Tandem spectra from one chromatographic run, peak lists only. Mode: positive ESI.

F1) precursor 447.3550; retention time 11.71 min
123.0769 0.04, 135.0826 0.03, 136.0851 0.03, 150.0705 0.04, 151.0760 1.00, 152.0811 0.15, 163.1120 0.03, 164.0828 0.03, 165.0915 0.18, 175.1136 0.03, 177.0930 0.12, 187.1161 0.04, 189.0918 0.03, 191.1090 0.30, 192.1105 0.05, 203.1109 0.03, 205.1238 0.13, 206.1260 0.03, 232.1452 0.03, 400.3329 0.06, 428.3264 0.08, 429.3351 0.06

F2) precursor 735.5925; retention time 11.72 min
95.0036 0.02, 134.9896 0.02, 151.0608 0.01, 179.0534 0.02, 184.0736 0.13, 185.0806 0.02, 209.0820 0.02, 221.0781 0.03, 241.2023 0.01, 265.1160 0.02, 308.2903 0.01, 337.0990 0.02, 351.2905 0.02, 379.2827 1.00, 380.2868 0.22, 381.2853 0.03, 417.2601 0.02, 421.3039 0.03, 422.2884 0.02, 621.4305 0.02, 733.4069 0.02, 733.5072 0.01

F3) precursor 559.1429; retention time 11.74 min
107.0875 0.24, 121.1025 0.17, 131.0884 0.17, 223.0641 0.18, 224.0647 0.28, 225.0453 0.48, 225.0679 0.47, 226.0464 0.24, 227.0413 0.86, 281.0497 0.15, 283.0459 0.18, 285.0132 0.55, 286.0135 0.37, 287.0065 0.61, 299.0634 0.53, 300.0630 0.39, 301.0647 0.70, 302.0590 0.26, 356.0819 0.17, 357.0682 1.00, 358.0693 0.69, 359.0662 0.15

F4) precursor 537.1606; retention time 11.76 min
167.0581 0.09, 207.0354 0.07, 223.0650 0.55, 224.0657 0.15, 225.0440 0.76, 226.0454 0.16, 227.0414 0.08, 267.0013 0.18, 281.0524 0.11, 285.0111 1.00, 286.0089 0.22, 287.0077 0.14, 299.0621 0.88, 300.0607 0.19, 301.0613 0.09, 303.0221 0.16, 355.0708 0.84, 356.0713 0.35, 357.0695 0.20, 359.0266 0.10, 371.0993 0.17, 535.2662 0.20

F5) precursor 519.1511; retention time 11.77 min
105.0719 0.06, 149.0475 0.16, 167.0583 0.35, 168.0565 0.07, 175.0316 0.05, 184.0782 0.05, 223.0782 0.06, 225.0434 0.14, 239.1010 0.09, 281.0543 0.14, 283.0362 0.18, 299.0620 1.00, 300.0634 0.21, 301.0611 0.19, 324.9892 0.05, 326.9653 0.14, 344.9783 0.41, 345.9835 0.06, 346.9743 0.04, 359.0329 0.06, 415.0317 0.09, 417.0464 0.07

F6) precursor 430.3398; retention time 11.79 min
93.0735 0.02, 103.0557 0.04, 107.0514 0.01, 109.1019 0.02, 110.0623 0.01, 120.0819 1.00, 121.0651 0.01, 121.0840 0.11, 131.0515 0.08, 132.0533 0.02, 135.0019 0.02, 135.1221 0.02, 149.0616 0.04, 150.0648 0.02, 165.0939 0.03, 166.0881 0.30, 167.0910 0.03, 216.0299 0.01, 257.2323 0.01, 353.2259 0.01, 428.3255 0.02

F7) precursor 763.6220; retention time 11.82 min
184.0751 0.12, 185.0786 0.02, 236.1673 0.01, 250.1779 0.02, 355.2640 0.01, 357.2790 0.01, 379.2823 1.00, 380.2855 0.25, 381.2899 0.03, 403.2846 0.01, 407.3127 0.46, 408.3169 0.12, 409.3205 0.01

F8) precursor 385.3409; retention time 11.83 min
79.0554 0.11, 81.0718 0.09, 82.0754 0.11, 91.0552 0.18, 93.0703 0.33, 95.0867 1.00, 96.0883 0.14, 97.0648 0.10, 107.0865 0.37, 109.1028 0.68, 111.1187 0.09, 121.1022 0.92, 123.1160 0.21, 131.0001 0.10, 135.1183 0.55, 149.1335 0.24, 171.0346 0.24, 173.0099 0.24, 175.0101 0.10, 187.0303 0.16, 207.2100 0.10, 279.2661 0.35

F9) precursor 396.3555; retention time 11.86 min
81.0725 0.03, 86.0978 1.00, 95.0884 0.08, 96.0929 0.06, 107.0849 0.05, 109.1020 0.10, 111.0837 0.03, 111.1178 0.05, 121.1023 0.15, 122.1072 0.04, 132.1034 0.81, 133.1060 0.05, 135.1165 0.07, 145.0178 0.04, 149.1365 0.08, 163.1495 0.08, 173.0161 0.05, 176.9755 0.03, 179.0722 0.03, 247.2468 0.10, 265.2540 0.11, 337.2105 0.09

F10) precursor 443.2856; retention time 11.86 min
93.0695 0.17, 95.0499 0.27, 95.0862 0.14, 107.0870 0.17, 108.0465 0.23, 109.1033 0.18, 121.1046 0.18, 133.1040 0.15, 136.0382 0.56, 137.0996 0.21, 145.1006 0.24, 149.0932 0.26, 151.0728 0.25, 165.0928 1.00, 166.0915 0.15, 175.1511 0.21, 204.0634 0.23, 232.1022 0.16, 246.1148 0.24, 301.2560 0.26, 353.2392 0.15, 383.2597 0.55

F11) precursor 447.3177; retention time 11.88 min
93.0707 0.04, 109.1021 0.08, 119.0762 0.04, 123.1132 0.05, 133.1044 0.04, 136.0447 0.10, 149.0971 1.00, 150.0988 0.06, 152.0329 0.06, 161.1301 0.04, 165.0921 0.13, 166.0971 0.06, 177.0921 0.04, 203.1088 0.06, 205.1215 0.03, 287.2687 0.04, 327.2702 0.04, 384.2673 0.04, 387.2884 0.15, 388.3031 0.05, 444.2707 0.10, 445.2898 0.06

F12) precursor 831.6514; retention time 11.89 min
387.2876 0.04, 403.2874 0.01, 407.3142 0.18, 408.3181 0.05, 444.2792 0.01, 447.3088 1.00, 448.3124 0.25, 449.3161 0.05

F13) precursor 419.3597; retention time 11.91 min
109.0646 0.04, 121.0655 0.03, 136.0516 0.15, 137.0607 1.00, 138.0667 0.23, 149.0613 0.03, 149.0971 0.06, 150.0686 0.05, 151.0770 0.03, 152.0365 0.05, 153.0564 0.03, 161.0617 0.03, 162.0670 0.02, 163.0773 0.16, 175.0754 0.03, 177.0926 0.91, 178.0952 0.11, 191.1077 0.30, 192.1105 0.04, 255.2114 0.02, 400.3324 0.09, 401.3371 0.03

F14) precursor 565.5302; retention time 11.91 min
95.0871 0.16, 97.1024 0.11, 107.0866 0.12, 109.1027 0.14, 121.1018 0.23, 123.1177 0.10, 125.0973 0.10, 135.1177 0.41, 139.1128 0.14, 149.1347 0.31, 153.1299 0.13, 163.1491 0.17, 167.1450 0.14, 177.1658 0.17, 181.1588 0.11, 191.1811 0.16, 209.1914 0.10, 247.2433 0.62, 248.2473 0.12, 265.2542 1.00, 266.2567 0.19, 529.4945 0.12

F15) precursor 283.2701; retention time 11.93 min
81.0704 0.13, 82.0748 0.11, 91.0558 0.32, 93.0707 0.52, 95.0861 0.53, 97.0656 0.28, 97.1001 0.21, 102.0929 0.10, 107.0856 1.00, 109.1033 0.61, 110.1048 0.13, 111.0805 0.31, 121.1020 0.86, 122.1049 0.12, 125.0962 0.19, 135.1177 0.85, 136.1215 0.14, 139.1144 0.16, 149.1325 0.54, 163.1484 0.23, 177.1642 0.26, 247.2416 0.12

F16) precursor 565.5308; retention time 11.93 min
95.0860 0.12, 97.1018 0.10, 107.0867 0.10, 109.1021 0.14, 111.1182 0.08, 121.1021 0.23, 135.1181 0.30, 139.1136 0.12, 149.1339 0.26, 153.1289 0.11, 163.1492 0.16, 167.1445 0.09, 177.1651 0.12, 181.1600 0.08, 191.1803 0.11, 195.1755 0.07, 209.1920 0.07, 247.2429 0.56, 248.2477 0.11, 265.2536 1.00, 266.2570 0.20, 529.4955 0.13

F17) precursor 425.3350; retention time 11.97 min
79.0542 0.19, 91.0566 0.36, 93.0701 0.36, 95.0870 0.76, 96.0914 0.17, 105.0693 0.33, 107.0886 0.52, 109.1031 0.64, 119.0878 0.41, 121.1027 1.00, 123.1178 0.23, 133.1031 0.67, 135.1173 0.68, 147.1184 0.47, 149.1335 0.28, 161.1340 0.59, 165.0901 0.20, 175.1488 0.61, 189.1636 0.29, 191.1781 0.17, 201.1656 0.18, 287.2775 0.31

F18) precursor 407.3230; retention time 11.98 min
105.0677 0.07, 107.0874 0.19, 108.0441 0.21, 109.1044 0.20, 119.0851 0.09, 121.1026 0.14, 133.1020 0.16, 135.1176 0.11, 136.0406 1.00, 137.0435 0.18, 138.0533 0.09, 154.0518 0.23, 155.0102 0.10, 206.0746 0.07, 253.2529 0.07, 321.2130 0.13, 339.2213 0.44, 357.2268 0.16, 360.3196 0.08, 362.3073 0.14, 388.2857 0.20, 405.2990 0.15

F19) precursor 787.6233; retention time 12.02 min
184.0744 0.44, 185.0783 0.02, 345.2823 0.01, 401.3031 0.02, 402.3070 0.02, 403.2864 0.02, 405.2976 1.00, 406.3012 0.23, 407.3069 0.04

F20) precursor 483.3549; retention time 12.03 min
140.9843 0.30, 149.0247 0.19, 159.1135 0.20, 181.0883 0.19, 195.0960 0.23, 228.2317 0.36, 249.0976 0.20, 287.9369 0.20, 339.2235 0.22, 481.2394 0.23, 481.3531 1.00

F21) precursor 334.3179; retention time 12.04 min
81.0717 0.46, 93.0727 0.39, 95.0873 1.00, 98.0594 0.93, 105.0684 0.42, 109.1045 0.88, 114.0886 0.32, 117.0724 0.40, 119.0856 0.43, 121.1012 0.49, 126.0904 0.36, 140.1115 0.40, 149.0955 0.41, 151.1149 0.36, 152.1060 0.56, 165.1261 0.47, 166.1255 0.34, 180.1474 0.43, 196.1748 0.31, 218.8791 0.36, 222.1938 0.33, 224.2048 0.47

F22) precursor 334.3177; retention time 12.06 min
95.0515 0.44, 95.0866 1.00, 98.0621 0.48, 105.0701 0.38, 107.0889 0.53, 109.1040 0.52, 110.0613 0.47, 121.1016 0.66, 123.1186 0.23, 126.0921 0.24, 135.0814 0.28, 141.1122 0.27, 154.1220 0.92, 166.1254 0.32, 167.1311 0.26, 168.1406 0.29, 180.1429 0.45, 182.1584 0.30, 194.1528 0.25, 196.1723 0.25, 261.2176 0.22, 278.2484 0.65

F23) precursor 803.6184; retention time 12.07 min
148.0060 0.05, 184.0744 0.18, 217.1189 0.04, 262.2504 0.05, 278.2508 0.11, 285.2411 0.10, 286.2467 0.04, 313.2790 0.03, 360.2320 0.04, 361.2698 0.07, 405.2976 1.00, 406.3018 0.25, 407.2990 0.06, 419.2773 0.05, 419.3241 0.04, 419.3564 0.03, 421.2894 0.58, 422.2961 0.28, 423.3013 0.07, 424.2906 0.04, 469.3627 0.05, 644.4581 0.07

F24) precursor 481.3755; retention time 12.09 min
109.1074 0.43, 133.1010 0.62, 153.9951 0.67, 155.0069 0.44, 155.9592 0.51, 161.1388 0.56, 165.0252 0.60, 177.0290 0.44, 178.9957 0.48, 185.9568 0.47, 192.0016 0.54, 209.8790 0.80, 244.8915 0.52, 270.9185 0.48, 286.9520 0.57, 302.9449 0.44, 349.1318 0.48, 358.2062 0.50, 406.9997 0.44, 479.3533 1.00

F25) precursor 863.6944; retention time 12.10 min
305.2868 0.01, 405.2974 0.10, 406.2994 0.01, 481.3647 1.00, 482.3667 0.33, 483.3694 0.05, 485.3629 0.01

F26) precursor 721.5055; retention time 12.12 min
181.0541 0.26, 183.0325 0.53, 184.0744 0.27, 187.0281 0.94, 189.0240 0.26, 197.0497 0.46, 201.0442 1.00, 209.0853 0.25, 211.0280 0.26, 211.0629 0.27, 215.0620 0.63, 223.1012 0.26, 225.0410 0.27, 237.1147 0.31, 337.2004 0.49, 361.2050 0.38, 363.1928 0.25, 379.2147 0.71, 380.2166 0.27, 381.2080 0.26, 439.2381 0.34, 441.2357 0.23

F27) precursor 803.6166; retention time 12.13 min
184.0737 0.04, 285.2395 0.01, 361.2710 0.03, 405.2233 0.02, 405.2968 1.00, 406.3009 0.27, 407.3046 0.04, 421.1379 0.01, 421.2926 1.00, 422.2950 0.22, 423.3018 0.04

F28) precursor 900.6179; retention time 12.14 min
201.1640 0.12, 245.1592 0.14, 309.2589 0.49, 310.2620 0.12, 321.2551 0.13, 337.2549 0.37, 339.2700 0.22, 355.2620 0.91, 356.2676 0.23, 357.2770 0.45, 405.2946 0.10, 490.2931 0.14, 492.3107 1.00, 493.3101 0.21, 508.3047 0.97, 509.3108 0.30, 711.5361 0.27, 712.5330 0.08, 864.5751 0.66, 865.5814 0.28, 866.5913 0.13, 882.5847 0.12

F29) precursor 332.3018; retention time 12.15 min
95.0491 0.60, 98.0611 1.00, 109.1002 0.57, 119.0829 0.51, 133.0992 0.56, 135.0812 0.84, 137.0960 0.57, 138.0893 0.59, 139.1010 0.48, 180.1394 0.64, 222.1826 0.58, 240.2760 0.53, 266.2486 0.50

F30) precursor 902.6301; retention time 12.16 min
161.1308 0.03, 213.1666 0.03, 215.1790 0.04, 243.2086 0.03, 309.2562 0.06, 321.2615 0.05, 337.2503 0.05, 339.2696 0.18, 340.2713 0.05, 355.2630 0.07, 357.2782 0.18, 358.2845 0.05, 405.2939 0.06, 492.3095 1.00, 493.3123 0.33, 494.3130 0.06, 508.3036 0.09, 509.3079 0.03, 849.5936 0.03, 864.5803 0.06, 865.5712 0.04, 866.5854 0.03

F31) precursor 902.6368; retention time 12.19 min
154.0525 0.02, 161.1360 0.02, 201.1634 0.02, 215.1769 0.04, 229.1549 0.02, 236.0914 0.04, 312.2743 0.02, 321.2552 0.04, 339.2695 0.11, 340.2705 0.05, 355.2610 0.03, 357.2796 0.14, 358.2775 0.02, 396.2148 0.03, 490.2976 0.04, 492.3104 1.00, 493.2522 0.02, 493.3145 0.34, 494.3208 0.06, 508.3047 0.03, 849.5977 0.02, 884.6071 0.03

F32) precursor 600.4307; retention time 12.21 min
119.0848 0.19, 145.1015 0.28, 147.0813 0.16, 157.1021 0.15, 159.1161 0.17, 163.1116 0.25, 165.0933 0.73, 181.1235 0.27, 183.1178 0.15, 185.1323 0.24, 193.1250 0.20, 203.1449 0.43, 221.1552 1.00, 222.1520 0.29, 247.1726 0.25, 287.2007 0.26, 299.2025 0.25, 327.2388 0.15, 339.2228 0.16, 340.2455 0.39, 427.2836 0.16, 440.2937 0.29

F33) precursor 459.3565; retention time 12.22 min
109.1014 0.02, 137.0971 0.04, 149.0972 0.06, 163.1126 0.03, 164.0852 0.06, 165.0924 1.00, 166.0966 0.10, 177.0932 0.07, 179.1075 0.02, 187.1141 0.02, 189.0914 0.03, 191.1074 0.07, 199.1116 0.02, 201.1291 0.02, 203.1076 0.06, 205.1239 0.12, 217.1253 0.03, 219.1388 0.02, 231.1376 0.04, 245.1552 0.02, 413.3411 0.04, 414.3466 0.05

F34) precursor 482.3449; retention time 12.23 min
130.1466 0.11, 135.1195 0.13, 139.1513 0.10, 186.0642 0.36, 187.0737 0.18, 227.1050 0.63, 255.9149 0.11, 283.2583 0.12, 306.9514 0.15, 319.2599 1.00, 320.2707 0.31

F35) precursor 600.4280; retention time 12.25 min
119.0871 0.11, 145.1024 0.11, 147.0817 0.11, 151.0772 0.09, 157.1024 0.13, 159.1182 0.09, 165.0920 0.55, 181.1236 0.10, 183.1187 0.09, 197.1349 0.09, 203.1441 0.34, 207.1393 0.08, 221.1548 1.00, 222.1583 0.14, 247.1683 0.17, 287.2016 0.14, 299.2018 0.10, 313.2163 0.09, 340.2387 0.18, 365.2486 0.09, 427.2818 0.09, 440.2887 0.12

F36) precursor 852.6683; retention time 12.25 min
165.0926 0.02, 207.0982 0.02, 283.0184 0.02, 319.2650 0.10, 320.2565 0.02, 393.2975 0.15, 394.3024 0.02, 417.2984 0.02, 479.3429 0.03, 481.3410 0.05, 482.3370 1.00, 483.2521 0.02, 483.3426 0.32, 484.3421 0.09, 485.3301 0.02, 485.3630 0.04

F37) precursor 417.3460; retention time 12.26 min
105.0727 0.07, 107.0885 0.07, 109.1024 0.06, 135.1168 0.07, 145.1007 0.05, 147.1187 0.22, 151.0775 0.72, 152.0809 0.10, 159.1195 0.07, 161.1345 0.99, 162.1396 0.15, 163.1132 0.06, 173.1338 0.05, 177.0912 0.06, 187.1481 0.05, 191.1078 0.14, 199.1474 0.06, 205.1241 0.07, 255.2117 0.67, 256.2169 0.16, 273.2217 1.00, 274.2281 0.14

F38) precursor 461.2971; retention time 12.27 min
95.0856 0.03, 107.0863 0.04, 109.1037 0.02, 121.1034 0.02, 135.1196 0.03, 137.0951 0.04, 149.0965 0.07, 163.1126 0.04, 164.0856 0.05, 165.0922 1.00, 166.0961 0.12, 175.1136 0.03, 177.0924 0.06, 187.1148 0.02, 189.0922 0.04, 191.1061 0.05, 201.1248 0.02, 203.1094 0.08, 205.1236 0.09, 217.1263 0.03, 401.2643 0.07, 414.3487 0.03

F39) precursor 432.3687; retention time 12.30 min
122.0752 0.03, 123.0824 0.02, 137.0606 0.01, 150.0694 0.19, 151.0768 1.00, 152.0824 0.17, 163.0775 0.02, 164.0848 0.03, 165.0921 0.01, 173.0962 0.01, 175.0788 0.03, 177.0922 0.04, 178.0984 0.01, 189.0925 0.03, 191.1080 0.34, 192.1128 0.06, 203.1120 0.01, 205.1240 0.03, 217.1261 0.01, 414.3502 0.50, 415.3530 0.17, 416.3575 0.02

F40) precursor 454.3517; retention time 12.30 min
107.0871 0.16, 110.0325 0.11, 120.0834 0.19, 123.1202 0.13, 133.1025 0.20, 141.0993 0.11, 145.1016 0.12, 147.1164 0.17, 151.0776 0.28, 161.1334 0.21, 172.0242 0.12, 172.0508 1.00, 173.0527 0.19, 173.1392 0.15, 174.0651 0.30, 193.0849 0.14, 213.0914 0.35, 224.0946 0.28, 238.1137 0.11, 305.2829 0.93, 306.2847 0.33

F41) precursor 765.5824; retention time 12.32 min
163.1517 0.03, 184.0757 0.10, 195.1395 0.03, 215.1811 0.05, 245.1557 0.05, 247.1703 0.02, 261.1874 0.03, 309.2591 0.13, 310.2634 0.04, 321.2591 0.03, 337.2550 0.13, 338.2583 0.03, 339.2695 0.06, 355.2634 0.57, 356.2658 0.14, 357.2796 1.00, 358.2837 0.19, 359.2823 0.03, 373.2732 0.15, 374.2795 0.04, 729.5464 0.13, 730.5465 0.08

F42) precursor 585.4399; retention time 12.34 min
109.1021 1.00, 119.0875 0.48, 133.1023 0.45, 143.0872 0.24, 145.1037 0.63, 157.1020 0.34, 159.1181 0.38, 165.0927 0.19, 169.1012 0.22, 171.1185 0.33, 173.1342 0.32, 175.1509 0.37, 183.1153 0.25, 185.1333 0.24, 187.1502 0.21, 196.1253 0.19, 197.1349 0.34, 209.1341 0.35, 211.1522 0.27, 221.1556 0.38, 223.1468 0.18, 558.0170 0.43

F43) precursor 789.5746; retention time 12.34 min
86.0973 0.01, 125.0016 0.01, 184.0286 0.01, 184.0742 1.00, 185.0773 0.07, 186.0723 0.02, 299.2622 0.01, 358.2768 0.01, 387.3336 0.01, 395.2521 0.09, 397.2729 0.05, 403.2814 0.03, 405.2997 0.03, 407.1895 0.01, 407.3134 0.24, 408.3150 0.08, 415.2826 0.03, 771.5533 0.04, 772.5433 0.01, 786.5804 0.02, 787.3420 0.02, 787.5502 0.97

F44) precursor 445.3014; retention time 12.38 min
83.0880 0.07, 123.0838 0.13, 133.1024 0.12, 136.0907 0.10, 147.1139 0.09, 159.0463 0.06, 165.0923 1.00, 166.0938 0.10, 173.1316 0.11, 180.1079 0.07, 191.1047 0.07, 201.1304 0.07, 201.1730 0.08, 203.1744 0.08, 237.1179 0.09, 239.1213 0.06, 289.2152 0.06, 303.2680 0.17, 385.2679 0.64, 386.2677 0.13, 443.2953 0.07, 443.3447 0.09

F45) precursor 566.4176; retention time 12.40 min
81.0693 0.07, 136.0635 0.50, 137.0666 0.09, 148.0543 0.08, 150.0787 0.16, 157.1019 0.05, 163.1488 0.13, 177.1250 0.06, 187.0104 0.06, 193.0826 0.07, 201.1558 0.06, 204.1236 0.07, 205.1212 0.06, 211.1156 0.06, 284.2346 0.06, 284.2994 0.11, 312.3214 0.08, 479.3454 0.06, 498.3418 1.00, 499.3463 0.32, 510.3431 0.12, 566.4120 0.34

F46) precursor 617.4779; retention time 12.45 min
125.9935 0.09, 203.0754 0.07, 273.2243 0.06, 285.9527 0.07, 287.9435 0.15, 289.9434 0.17, 309.9632 0.12, 311.9517 0.08, 331.9467 0.12, 393.9591 0.21, 413.9846 0.14, 415.9779 0.13, 455.9903 0.18, 475.9937 0.24, 477.9946 0.34, 539.9234 0.06, 540.0077 1.00, 541.0057 0.10, 558.0200 0.26, 602.0150 0.07, 615.3948 0.08, 615.4545 0.39

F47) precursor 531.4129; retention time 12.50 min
119.0902 0.07, 133.0978 0.05, 137.0960 0.11, 139.0759 0.05, 149.0967 0.08, 161.1008 0.06, 164.0860 0.17, 165.0944 1.00, 166.1002 0.10, 173.0882 0.04, 175.1125 0.07, 177.0872 0.08, 191.1102 0.11, 203.1020 0.07, 205.1249 0.18, 231.1372 0.05, 233.1503 0.05, 426.3531 0.11, 427.3638 0.05, 444.3438 0.05, 514.3976 0.16, 515.4160 0.06

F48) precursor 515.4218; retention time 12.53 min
137.0965 0.08, 165.0544 0.08, 165.0922 1.00, 166.0940 0.08, 256.2595 0.08, 283.2670 0.12

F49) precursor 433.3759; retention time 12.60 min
95.0864 0.02, 123.0829 0.03, 150.0688 0.03, 151.0768 1.00, 152.0799 0.10, 177.0925 0.02, 191.1077 0.13, 192.1120 0.02, 205.1241 0.04, 414.3476 0.01

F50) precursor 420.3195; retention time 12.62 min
95.0911 0.05, 108.0437 0.14, 109.0513 0.02, 109.1016 0.03, 110.0619 0.07, 136.0413 1.00, 137.0413 0.08, 138.0562 0.02, 152.0839 0.02, 154.0491 0.16, 181.1621 0.02, 203.0132 0.02, 206.0822 0.04, 220.0921 0.05, 248.1318 0.04, 255.2080 0.02, 290.1832 0.02, 332.2273 0.03, 346.2469 0.02, 376.3222 0.06, 402.2963 0.13, 403.3061 0.04

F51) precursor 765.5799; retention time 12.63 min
145.1028 0.08, 149.1323 0.08, 163.1509 0.09, 184.0759 0.89, 185.0771 0.08, 215.1801 0.10, 309.2588 0.38, 310.2603 0.08, 319.2417 0.06, 337.2516 0.13, 338.2574 0.10, 339.2693 0.12, 355.2640 0.71, 356.2653 0.22, 357.2803 0.90, 358.2816 0.25, 373.2735 1.00, 374.2744 0.22, 391.2838 0.37, 392.2924 0.11, 405.2994 0.34, 406.2979 0.08

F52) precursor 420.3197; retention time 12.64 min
95.0853 0.02, 108.0454 0.16, 109.0488 0.01, 109.1033 0.02, 110.0619 0.08, 123.1188 0.02, 136.0406 1.00, 137.0432 0.07, 138.0560 0.04, 154.0509 0.12, 164.0344 0.02, 206.0810 0.02, 220.0980 0.03, 234.1118 0.02, 248.1280 0.02, 262.1461 0.03, 267.2672 0.02, 276.1606 0.01, 376.3226 0.04, 377.3219 0.01, 402.2998 0.12, 403.3080 0.04

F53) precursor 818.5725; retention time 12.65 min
184.0753 0.11, 262.2542 0.18, 263.2523 0.05, 280.2641 0.25, 281.2675 0.04, 299.2588 1.00, 300.2614 0.27, 360.2309 0.15, 361.2292 0.05, 404.3141 0.11, 405.3161 0.04, 415.3191 0.11, 416.3224 0.06, 419.3176 0.07, 420.3094 0.14, 421.3150 0.08, 422.3247 0.28, 423.3157 0.07, 434.2667 0.07, 640.4741 0.14, 658.4831 0.32, 659.4795 0.13

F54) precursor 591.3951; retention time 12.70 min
125.0017 0.07, 133.1016 0.09, 142.9418 0.25, 147.1176 0.13, 149.1330 0.06, 161.1318 0.08, 168.1008 0.06, 184.0755 0.20, 204.0496 0.07, 206.0650 1.00, 207.0714 0.15, 208.0591 0.08, 250.0511 0.09, 307.0748 0.38, 459.3443 0.06, 470.3416 0.65, 471.3448 0.17, 472.3513 0.07, 499.3334 0.07, 573.3799 0.11, 574.3845 0.07, 589.4427 0.14

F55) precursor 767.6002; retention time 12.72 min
121.1003 0.04, 135.1173 0.03, 149.1317 0.04, 163.1505 0.04, 175.1473 0.02, 184.0758 0.29, 195.1364 0.02, 203.1853 0.03, 207.1392 0.04, 215.1796 0.05, 221.1534 0.05, 261.1886 0.05, 311.2773 0.02, 321.2584 0.02, 339.2667 0.10, 340.2755 0.03, 355.2652 0.05, 357.2018 0.04, 357.2819 1.00, 358.2850 0.22, 359.2837 0.05, 383.1755 0.03

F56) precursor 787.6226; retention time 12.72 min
125.0228 0.03, 184.0751 0.58, 185.0773 0.04, 313.2764 0.03, 405.1933 0.01, 405.2973 1.00, 406.3015 0.27, 407.3048 0.03, 524.5016 0.03, 525.5063 0.02, 672.5112 0.01

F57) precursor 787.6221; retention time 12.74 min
125.0222 0.03, 184.0747 0.54, 185.0773 0.03, 186.0802 0.01, 262.2559 0.01, 313.2737 0.03, 405.2983 1.00, 406.3020 0.24, 407.3066 0.03, 524.5042 0.02, 785.5479 0.01

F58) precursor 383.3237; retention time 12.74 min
87.0476 0.05, 95.0500 0.70, 95.0862 0.10, 105.0687 0.08, 107.0833 0.08, 113.0612 1.00, 114.0631 0.11, 117.9854 0.05, 128.1099 0.05, 169.1007 0.05, 305.2277 0.06, 305.2880 0.46, 306.2867 0.21, 323.2932 0.30, 324.2961 0.07

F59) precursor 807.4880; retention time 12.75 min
180.1036 0.29, 184.0354 0.05, 184.0757 1.00, 297.1233 0.08, 301.1527 0.54, 302.1549 0.06, 405.2961 0.79, 406.3005 0.23, 423.3066 0.81, 424.3141 0.27, 461.1907 0.09, 462.1131 0.05, 462.1977 0.07, 486.2700 0.06, 489.3117 0.06, 501.3091 0.11, 502.3033 0.05, 584.2623 0.10, 585.2496 0.06, 666.3915 0.09, 667.3927 0.07, 789.4630 0.11

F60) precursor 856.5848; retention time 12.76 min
150.1279 0.05, 189.1705 0.04, 262.2541 0.19, 280.2630 0.16, 337.2767 1.00, 338.2796 0.26, 339.2778 0.07, 360.2325 0.10, 404.3093 0.09, 405.3093 0.09, 422.3249 0.19, 423.3250 0.07, 434.2611 0.09, 469.3199 0.04, 520.2994 0.04, 678.4849 0.11, 679.4765 0.05, 679.5071 0.06, 696.4166 0.05, 696.4956 0.24, 697.4980 0.12, 856.5801 0.11

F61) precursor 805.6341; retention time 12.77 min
125.0216 0.04, 133.1069 0.04, 180.1021 0.16, 184.0740 0.48, 185.0807 0.03, 301.1552 0.16, 302.1595 0.05, 313.2678 0.05, 403.2831 0.03, 405.2969 1.00, 406.3006 0.30, 423.3061 0.81, 424.2697 0.04, 424.3117 0.19, 461.1896 0.08, 462.2046 0.04, 486.2703 0.10, 487.2570 0.04, 489.3169 0.05, 504.2667 0.06, 546.4868 0.04, 584.2536 0.04

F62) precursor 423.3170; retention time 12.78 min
135.1248 0.31, 136.0387 1.00, 149.1295 0.34, 196.9985 0.32, 199.1490 0.35, 351.1683 0.38, 363.2839 0.77

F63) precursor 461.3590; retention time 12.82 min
114.1313 0.03, 144.0820 0.47, 145.0875 0.04, 165.0869 0.07, 165.1607 0.03, 177.1362 0.04, 189.1641 0.04, 207.0734 0.05, 222.1197 0.03, 223.0844 0.12, 224.0969 1.00, 225.0991 0.30, 226.1104 0.08, 237.1050 0.17, 250.1155 0.04, 349.2406 0.03, 358.2079 0.04, 361.2285 0.05, 431.3528 0.12, 459.2715 0.07, 459.3360 0.51

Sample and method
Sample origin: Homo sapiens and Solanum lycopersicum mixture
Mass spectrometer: maXis
Preparation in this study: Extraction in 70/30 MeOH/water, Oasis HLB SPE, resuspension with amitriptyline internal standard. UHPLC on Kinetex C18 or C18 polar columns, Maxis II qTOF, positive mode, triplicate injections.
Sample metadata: extract: 70/30 methanol/water, SPE Oasis HLB; serum percent: 0; material: mixture of human serum (NIST SRM 1950), human fecal extracts and tomato seedling extract
Dataset: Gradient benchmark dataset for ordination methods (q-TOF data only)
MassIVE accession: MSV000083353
